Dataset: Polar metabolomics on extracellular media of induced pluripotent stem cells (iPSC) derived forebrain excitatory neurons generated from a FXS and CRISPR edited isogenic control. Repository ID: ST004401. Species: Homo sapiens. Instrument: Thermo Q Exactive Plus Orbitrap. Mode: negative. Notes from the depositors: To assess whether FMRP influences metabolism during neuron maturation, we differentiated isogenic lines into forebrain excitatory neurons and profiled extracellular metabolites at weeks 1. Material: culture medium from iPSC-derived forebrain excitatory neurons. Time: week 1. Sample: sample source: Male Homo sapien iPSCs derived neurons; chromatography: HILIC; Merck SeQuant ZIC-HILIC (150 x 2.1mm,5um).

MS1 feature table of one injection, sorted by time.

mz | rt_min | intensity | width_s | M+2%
149.035 | 14.49 | 7.4e4 | 29 | -
217.073 | 14.49 | 7.1e4 | 35 | -
226.073 | 14.49 | 6.8e4 | 33 | -
143.035 | 14.49 | 6.6e4 | 9 | -
218.068 | 14.49 | 6.4e4 | 32 | -
147.055 | 14.49 | 6.0e4 | 30 | -
149.054 | 14.49 | 5.8e4 | 22 | -
104.024 | 14.49 | 5.8e4 | 25 | -
212.057 | 14.49 | 5.8e4 | 22 | -
207.088 | 14.49 | 5.4e4 | 16 | -
123.030 | 14.49 | 5.0e4 | 20 | -
115.014 | 14.49 | 4.9e4 | 23 | -
97.003 | 14.49 | 4.7e4 | 20 | -
197.083 | 14.49 | 4.6e4 | 32 | -
94.040 | 14.49 | 4.6e4 | 26 | -
189.041 | 14.49 | 4.5e4 | 19 | -
231.088 | 14.49 | 4.3e4 | 10 | -
158.054 | 14.49 | 4.2e4 | 20 | -
145.040 | 14.49 | 4.1e4 | 13 | -
174.041 | 14.49 | 4.1e4 | 20 | -
220.084 | 14.49 | 4.0e4 | 19 | -
144.019 | 14.49 | 4.0e4 | 32 | -
259.095 | 14.49 | 3.7e4 | 9 | -
119.035 | 14.49 | 3.7e4 | 17 | -
206.068 | 14.49 | 3.7e4 | 29 | -
168.041 | 14.49 | 3.5e4 | 39 | -
222.078 | 14.49 | 3.5e4 | 4 | -
256.084 | 14.49 | 3.4e4 | 7 | -
194.056 | 14.49 | 3.4e4 | 7 | -
195.067 | 14.49 | 3.4e4 | 10 | -
95.060 | 14.49 | 3.3e4 | 12 | -
186.041 | 14.49 | 3.3e4 | 6 | -
257.079 | 14.49 | 3.0e4 | 4 | -
92.013 | 14.49 | 3.0e4 | 7 | -
238.084 | 14.49 | 3.0e4 | 4 | -
135.049 | 14.49 | 3.0e4 | 32 | -
215.057 | 14.52 | 3.2e4 | 16 | -
200.173 | 14.54 | 3.7e4 | 186 | -
116.932 | 14.54 | 3.0e4 | 12 | -
74.992 | 14.56 | 1.7e5 | 30 | -
100.003 | 14.56 | 4.0e4 | 51 | -
139.014 | 14.56 | 3.6e4 | 7 | -
94.040 | 14.59 | 4.7e4 | 7 | -
186.078 | 14.61 | 2.8e5 | 41 | 10
117.020 | 14.61 | 1.1e5 | 13 | -
134.071 | 14.61 | 9.3e4 | 35 | -
177.041 | 14.61 | 7.0e4 | 9 | -
104.024 | 14.61 | 5.9e4 | 12 | -
123.030 | 14.61 | 5.2e4 | 12 | -
79.029 | 14.61 | 5.2e4 | 16 | -
227.068 | 14.61 | 3.7e4 | 9 | -
158.054 | 14.61 | 3.2e4 | 10 | -
93.044 | 14.61 | 3.2e4 | 12 | -
197.057 | 14.61 | 3.1e4 | 6 | -
127.014 | 14.61 | 3.0e4 | 12 | -
98.023 | 14.64 | 3.0e5 | 120 | -
96.055 | 14.64 | 7.1e4 | 35 | -
117.045 | 14.64 | 5.4e4 | 35 | -
115.029 | 14.64 | 4.7e4 | 33 | -
126.030 | 14.64 | 4.3e4 | 41 | -
126.019 | 14.64 | 3.7e4 | 35 | -
164.065 | 14.64 | 3.5e4 | 10 | -
164.057 | 14.64 | 3.5e4 | 6 | -
97.003 | 14.64 | 3.5e4 | 6 | -
116.931 | 14.64 | 3.3e4 | 29 | -
206.046 | 14.64 | 3.2e4 | 13 | -
211.097 | 14.64 | 3.0e4 | 12 | -
172.976 | 14.66 | 3.3e4 | 20 | -
196.909 | 14.66 | 3.2e4 | 17 | -
91.021 | 14.73 | 1.5e5 | 164 | -
76.990 | 14.73 | 3.7e4 | 42 | -
144.044 | 14.73 | 3.4e4 | 9 | -
165.066 | 14.73 | 3.3e4 | 10 | -
140.977 | 14.78 | 3.1e4 | 26 | -
164.939 | 14.83 | 4.2e4 | 110 | -
165.018 | 14.83 | 3.3e4 | 29 | -
126.935 | 14.85 | 2.9e5 | 6 | -
116.932 | 14.85 | 3.8e4 | 36 | -
239.068 | 14.88 | 4.6e4 | 3 | -
168.041 | 14.88 | 4.0e4 | 10 | -
126.019 | 14.88 | 3.8e4 | 12 | -
188.093 | 14.88 | 3.6e4 | 9 | -
186.067 | 14.88 | 3.3e4 | 10 | -
217.084 | 14.88 | 3.1e4 | 9 | -
141.030 | 14.88 | 3.1e4 | 10 | -
192.077 | 14.88 | 3.1e4 | 7 | -
74.992 | 14.90 | 1.7e5 | 29 | -
76.003 | 14.90 | 3.2e4 | 13 | -
164.065 | 14.95 | 3.3e4 | 15 | -
192.919 | 14.95 | 3.1e4 | 12 | -
127.075 | 14.95 | 3.0e4 | 10 | -
114.933 | 14.98 | 2.8e5 | 60 | -
198.078 | 14.98 | 1.7e5 | 23 | -
134.071 | 14.98 | 9.9e4 | 22 | -
232.084 | 14.98 | 7.2e4 | 4 | -
176.082 | 14.98 | 5.3e4 | 23 | -
189.041 | 14.98 | 5.1e4 | 12 | -
94.040 | 14.98 | 4.9e4 | 15 | -
108.032 | 14.98 | 4.6e4 | 13 | -
182.046 | 14.98 | 4.5e4 | 25 | -
117.045 | 14.98 | 4.2e4 | 20 | -
218.104 | 14.98 | 3.8e4 | 6 | -
123.038 | 14.98 | 3.8e4 | 23 | -
206.068 | 14.98 | 3.6e4 | 7 | -
144.019 | 14.98 | 3.6e4 | 12 | -
141.066 | 14.98 | 3.6e4 | 48 | -
227.068 | 14.98 | 3.5e4 | 6 | -
172.070 | 14.98 | 3.4e4 | 25 | -
158.054 | 14.98 | 3.4e4 | 13 | -
119.043 | 14.98 | 3.3e4 | 12 | -
137.054 | 14.98 | 3.2e4 | 7 | -
187.097 | 14.98 | 3.0e4 | 29 | -
76.990 | 15.05 | 3.3e4 | 36 | -
222.078 | 15.05 | 3.3e4 | 4 | -
135.050 | 15.07 | 3.2e4 | 6 | -
199.133 | 15.10 | 3.8e4 | 13 | -
141.066 | 15.10 | 3.1e4 | 20 | -
128.932 | 15.12 | 2.5e5 | 226 | -
117.020 | 15.12 | 1.0e5 | 12 | -
91.039 | 15.12 | 4.9e4 | 46 | -
218.068 | 15.12 | 4.8e4 | 25 | -
116.923 | 15.12 | 4.2e4 | 62 | -
118.003 | 15.12 | 3.8e4 | 10 | -
122.071 | 15.12 | 3.3e4 | 6 | -
119.035 | 15.12 | 3.1e4 | 19 | -
110.071 | 15.12 | 3.0e4 | 10 | -
116.932 | 15.15 | 4.1e4 | 10 | -
163.039 | 15.15 | 3.5e4 | 52 | -
74.023 | 15.17 | 1.8e5 | 30 | -
206.046 | 15.19 | 3.3e4 | 16 | -
213.186 | 15.22 | 3.6e4 | 65 | -
218.104 | 15.27 | 3.4e4 | 22 | -
192.919 | 15.31 | 3.1e4 | 16 | -
135.894 | 15.36 | 3.4e4 | 32 | -
116.931 | 15.41 | 3.6e4 | 29 | -
117.019 | 15.44 | 1.1e5 | 7 | -
135.067 | 15.44 | 8.7e4 | 29 | -
135.019 | 15.44 | 8.2e4 | 19 | -
241.084 | 15.44 | 8.1e4 | 13 | -
141.030 | 15.44 | 5.7e4 | 7 | -
153.030 | 15.44 | 4.8e4 | 15 | -
127.014 | 15.44 | 4.4e4 | 15 | -
126.019 | 15.44 | 4.0e4 | 19 | -
158.054 | 15.44 | 3.9e4 | 13 | -
115.014 | 15.44 | 3.9e4 | 7 | -
75.993 | 15.44 | 3.6e4 | 12 | -
225.089 | 15.44 | 9.1e4 | 7 | -
227.068 | 15.44 | 3.5e4 | 6 | -
172.062 | 15.46 | 2.1e5 | 29 | -
214.073 | 15.46 | 1.6e5 | 28 | -
158.046 | 15.46 | 1.3e5 | 29 | -
199.062 | 15.46 | 1.1e5 | 28 | -
200.057 | 15.46 | 1.1e5 | 28 | -
212.094 | 15.46 | 9.1e4 | 16 | -
161.082 | 15.46 | 9.1e4 | 29 | -
143.035 | 15.46 | 7.9e4 | 6 | -
155.035 | 15.46 | 7.7e4 | 13 | -
211.073 | 15.46 | 7.6e4 | 29 | -
142.040 | 15.46 | 7.3e4 | 70 | -
115.029 | 15.46 | 6.9e4 | 28 | -
230.105 | 15.46 | 6.8e4 | 13 | -
218.068 | 15.46 | 5.4e4 | 16 | -
147.055 | 15.46 | 5.4e4 | 31 | -
174.041 | 15.46 | 5.1e4 | 7 | -
170.046 | 15.46 | 5.0e4 | 15 | -
189.041 | 15.46 | 4.8e4 | 32 | -
223.073 | 15.46 | 4.8e4 | 13 | -
282.111 | 15.46 | 4.7e4 | 4 | -
172.070 | 15.46 | 4.7e4 | 12 | -
246.100 | 15.46 | 4.4e4 | 6 | -
186.067 | 15.46 | 3.8e4 | 17 | -
234.099 | 15.46 | 3.4e4 | 6 | -
178.073 | 15.46 | 3.3e4 | 6 | -
119.035 | 15.46 | 3.2e4 | 12 | -
242.068 | 15.46 | 3.2e4 | 9 | -
264.101 | 15.46 | 3.2e4 | 7 | -
141.091 | 15.46 | 3.0e4 | 33 | -
116.923 | 15.48 | 4.4e4 | 32 | -
160.892 | 15.53 | 3.8e4 | 60 | -
151.039 | 15.53 | 3.7e4 | 10 | -
74.992 | 15.56 | 1.6e5 | 15 | -
71.012 | 15.56 | 3.5e4 | 22 | -
76.969 | 15.58 | 2.9e5 | 25 | -
94.037 | 15.58 | 3.5e4 | 135 | -
187.098 | 15.58 | 3.4e4 | 17 | -
186.041 | 15.58 | 3.1e4 | 6 | -
146.071 | 15.61 | 1.6e5 | 29 | -
176.057 | 15.61 | 8.5e4 | 22 | -
219.088 | 15.61 | 5.3e4 | 28 | -
117.020 | 15.63 | 1.6e5 | 13 | -
232.084 | 15.63 | 7.7e4 | 6 | -
119.035 | 15.63 | 6.0e4 | 23 | -
144.019 | 15.63 | 5.1e4 | 22 | -
115.014 | 15.63 | 4.5e4 | 19 | -
72.992 | 15.63 | 3.9e4 | 30 | -
72.008 | 15.63 | 3.9e4 | 99 | -
83.013 | 15.63 | 3.1e4 | 35 | -
116.923 | 15.65 | 4.0e4 | 16 | -
146.965 | 15.68 | 2.0e5 | 64 | -
221.068 | 15.68 | 3.1e4 | 4 | -
132.019 | 15.70 | 8.6e4 | 29 | -
169.051 | 15.70 | 7.1e4 | 28 | -
97.003 | 15.70 | 5.4e4 | 10 | -
155.045 | 15.70 | 5.1e4 | 12 | -
192.077 | 15.70 | 4.3e4 | 26 | -
220.084 | 15.70 | 4.2e4 | 4 | -
137.054 | 15.70 | 3.6e4 | 9 | -
215.068 | 15.70 | 3.4e4 | 10 | -
153.066 | 15.70 | 3.3e4 | 10 | -
114.933 | 15.73 | 3.1e5 | 60 | -
116.932 | 15.75 | 3.8e4 | 26 | -
117.019 | 15.77 | 1.2e5 | 6 | -
228.089 | 15.77 | 1.1e5 | 12 | -
133.059 | 15.77 | 1.0e5 | 28 | -
226.073 | 15.77 | 7.5e4 | 6 | -
155.035 | 15.77 | 6.0e4 | 10 | -
230.068 | 15.77 | 5.7e4 | 6 | -
117.045 | 15.77 | 5.3e4 | 45 | -
206.068 | 15.77 | 4.2e4 | 9 | -
222.078 | 15.77 | 3.0e4 | 7 | -
203.057 | 15.80 | 7.7e4 | 29 | -
148.062 | 15.80 | 6.4e4 | 28 | -
170.046 | 15.80 | 5.8e4 | 12 | -
84.019 | 15.80 | 5.6e4 | 22 | -
94.040 | 15.80 | 5.1e4 | 12 | -
215.093 | 15.80 | 3.8e4 | 12 | -
168.077 | 15.80 | 3.5e4 | 7 | -
164.057 | 15.80 | 3.2e4 | 7 | -
119.043 | 15.80 | 3.0e4 | 6 | -
188.093 | 15.82 | 4.3e4 | 28 | -
116.932 | 15.82 | 4.0e4 | 12 | -
163.050 | 15.82 | 3.4e4 | 13 | -
141.091 | 15.82 | 3.2e4 | 16 | -
196.910 | 15.87 | 3.5e4 | 62 | -
120.971 | 15.87 | 3.3e4 | 42 | -
83.013 | 15.90 | 3.3e4 | 6 | -
132.983 | 15.90 | 3.0e4 | 7 | -
190.062 | 15.92 | 6.6e4 | 7 | -
135.038 | 15.92 | 3.9e4 | 6 | -
93.044 | 15.92 | 3.4e4 | 9 | -
156.066 | 15.92 | 3.3e4 | 28 | -
231.100 | 15.92 | 3.2e4 | 7 | -
108.038 | 15.94 | 9.2e4 | 9 | -
135.019 | 15.94 | 6.9e4 | 9 | -
180.077 | 15.94 | 5.4e4 | 35 | -
123.030 | 15.94 | 5.2e4 | 9 | -
144.019 | 15.94 | 4.6e4 | 7 | -
71.012 | 15.94 | 3.7e4 | 17 | -
156.894 | 15.94 | 3.5e4 | 25 | -
215.057 | 15.94 | 3.3e4 | 6 | -
153.066 | 15.94 | 3.1e4 | 12 | -
93.000 | 15.94 | 3.1e4 | 25 | -
104.034 | 15.94 | 3.0e4 | 33 | -
149.046 | 15.97 | 2.2e5 | 9 | -
137.035 | 15.97 | 1.9e5 | 15 | -
150.030 | 15.97 | 1.3e5 | 9 | -
94.003 | 15.97 | 1.3e5 | 7 | -
117.020 | 15.97 | 1.2e5 | 4 | -
134.071 | 15.97 | 8.9e4 | 9 | -
162.078 | 15.97 | 7.9e4 | 15 | -
137.046 | 15.97 | 6.6e4 | 9 | -
185.046 | 15.97 | 6.6e4 | 7 | -
76.003 | 15.97 | 6.3e4 | 6 | -
143.035 | 15.97 | 6.1e4 | 7 | -
147.055 | 15.97 | 5.6e4 | 7 | -
168.041 | 15.97 | 5.0e4 | 7 | -
126.030 | 15.97 | 4.6e4 | 42 | -
118.003 | 15.97 | 4.4e4 | 13 | -
218.104 | 15.97 | 4.4e4 | 7 | -
174.041 | 15.97 | 4.3e4 | 6 | -
158.054 | 15.97 | 4.0e4 | 6 | -
206.068 | 15.97 | 3.7e4 | 7 | -
186.067 | 15.97 | 3.4e4 | 7 | -
172.070 | 15.97 | 3.4e4 | 25 | -
101.034 | 15.97 | 3.3e4 | 9 | -
187.098 | 15.97 | 3.3e4 | 17 | -
215.068 | 15.97 | 3.2e4 | 6 | -
187.073 | 15.97 | 3.1e4 | 7 | -
110.071 | 15.97 | 3.0e4 | 9 | -
94.992 | 15.99 | 2.4e5 | 125 | -
115.920 | 15.99 | 3.4e4 | 83 | -
280.095 | 15.99 | 3.0e4 | 9 | -
116.932 | 16.02 | 3.9e4 | 15 | -
144.044 | 16.04 | 3.0e4 | 17 | -
117.020 | 16.07 | 1.1e5 | 6 | -
229.084 | 16.07 | 6.3e4 | 4 | -
220.084 | 16.07 | 4.7e4 | 3 | -
227.068 | 16.07 | 3.1e4 | 4 | -
160.070 | 16.07 | 3.0e4 | 12 | -
116.923 | 16.09 | 4.3e4 | 32 | -
159.893 | 16.11 | 4.0e4 | 89 | -
151.039 | 16.14 | 3.7e4 | 32 | -
163.039 | 16.16 | 3.2e4 | 51 | -
76.969 | 16.23 | 2.8e5 | 9 | -
164.890 | 16.23 | 3.1e4 | 7 | -
156.920 | 16.26 | 3.1e4 | 20 | -
135.944 | 16.26 | 3.0e4 | 17 | -
116.923 | 16.28 | 4.0e4 | 6 | -
126.935 | 16.31 | 3.1e5 | 16 | -
229.084 | 16.31 | 7.5e4 | 3 | -
146.046 | 16.31 | 6.8e4 | 4 | -
252.100 | 16.31 | 4.8e4 | 4 | -
192.077 | 16.31 | 4.8e4 | 4 | -
188.046 | 16.31 | 4.7e4 | 7 | -
201.089 | 16.31 | 4.3e4 | 10 | -
258.100 | 16.31 | 4.3e4 | 8 | -
215.057 | 16.31 | 4.2e4 | 12 | -
239.068 | 16.31 | 4.2e4 | 3 | -
139.014 | 16.31 | 3.9e4 | 10 | -
242.068 | 16.31 | 3.5e4 | 4 | -
226.085 | 16.31 | 3.4e4 | 4 | -
270.111 | 16.31 | 3.3e4 | 4 | -
95.060 | 16.31 | 3.3e4 | 15 | -
254.105 | 16.31 | 3.3e4 | 4 | -
134.054 | 16.31 | 3.2e4 | 9 | -
231.100 | 16.31 | 3.2e4 | 4 | -
308.127 | 16.31 | 3.1e4 | 4 | -
101.034 | 16.31 | 3.0e4 | 9 | -
149.082 | 16.31 | 3.0e4 | 13 | -
96.044 | 16.38 | 3.6e4 | 15 | -
